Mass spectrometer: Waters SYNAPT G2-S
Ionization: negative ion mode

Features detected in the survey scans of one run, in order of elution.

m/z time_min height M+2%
276.098 7.39 4.2e2 -
372.179 7.39 3.8e2 -
525.242 7.40 5.3e3 -
377.194 7.40 9.6e2 -
343.047 7.40 8.3e2 -
233.118 7.40 8.2e2 -
207.139 7.40 5.4e2 -
339.122 7.42 3.4e3 -
268.037 7.42 1.0e3 -
447.235 7.42 9.0e2 -
1113.536 7.42 8.9e2 -
319.115 7.42 6.0e2 -
567.252 7.42 4.1e2 -
381.192 7.44 5.8e2 -
236.096 7.44 5.3e2 -
386.162 7.44 3.4e2 -
311.130 7.44 3.1e2 -
361.164 7.46 8.6e2 -
505.197 7.46 3.9e2 -
263.002 7.46 3.6e2 -
311.148 7.47 6.3e2 -
326.140 7.47 3.4e2 -
351.052 7.49 3.6e3 6
281.044 7.49 2.9e3 -
267.028 7.49 4.0e2 -
272.058 7.49 3.6e2 -
277.144 7.51 1.1e3 -
395.205 7.51 1.0e3 -
409.183 7.51 6.7e2 -
415.192 7.54 1.3e3 -
239.165 7.54 6.0e2 -
809.388 7.54 4.1e2 -
293.138 7.55 3.6e3 -
335.185 7.55 1.2e3 -
403.173 7.55 8.2e2 -
296.095 7.55 8.1e2 -
405.189 7.55 6.1e2 -
311.221 7.57 2.0e3 -
323.021 7.57 1.2e3 -
267.121 7.57 5.1e2 -
209.118 7.57 3.2e2 -
255.101 7.59 4.5e2 -
309.170 7.60 1.1e3 -
174.956 7.60 9.9e2 -
379.010 7.60 9.5e2 -
547.012 7.60 6.7e2 -
383.203 7.60 6.2e2 -
207.994 7.60 5.4e2 -
268.037 7.62 1.9e3 -
953.428 7.62 1.0e3 -
398.122 7.62 8.2e2 -
279.121 7.62 5.3e2 -
422.979 7.62 4.2e2 -
385.076 7.64 1.7e3 10
305.140 7.64 1.5e3 -
303.125 7.64 1.4e3 -
615.347 7.64 1.1e3 -
403.045 7.64 6.8e2 -
279.123 7.64 6.6e2 -
343.118 7.64 3.3e2 -
714.167 7.64 3.1e2 -
271.060 7.66 7.3e2 -
130.966 7.66 6.3e2 -
243.196 7.66 5.8e2 -
309.205 7.66 4.2e2 -
367.155 7.66 3.2e2 -
351.016 7.67 1.3e3 11
355.120 7.67 1.1e3 -
259.064 7.67 9.2e2 -
371.206 7.67 7.0e2 -
499.214 7.69 6.8e2 -
258.991 7.69 6.2e2 -
535.250 7.72 4.2e3 -
237.113 7.72 2.4e3 -
223.170 7.74 1.5e3 -
291.036 7.74 4.8e2 -
397.221 7.74 3.6e2 -
317.104 7.74 3.2e2 -
200.997 7.74 3.1e2 -
253.050 7.75 9.2e2 -
350.032 7.75 9.0e2 -
530.065 7.75 4.8e2 -
433.220 7.75 4.4e2 -
333.169 7.77 2.8e3 9
359.205 7.77 2.6e3 -
263.164 7.77 2.4e3 -
271.192 7.77 5.2e2 -
209.085 7.79 4.7e3 7
313.237 7.79 3.2e3 -
702.273 7.79 3.0e3 12
275.058 7.79 2.4e3 9
505.168 7.79 1.6e3 -
469.180 7.79 1.4e3 -
367.210 7.79 1.3e3 -
194.082 7.79 1.1e3 -
377.194 7.79 9.9e2 -
337.163 7.79 6.8e2 -
377.158 7.79 6.8e2 -
417.188 7.79 6.6e2 -
375.180 7.79 6.4e2 -
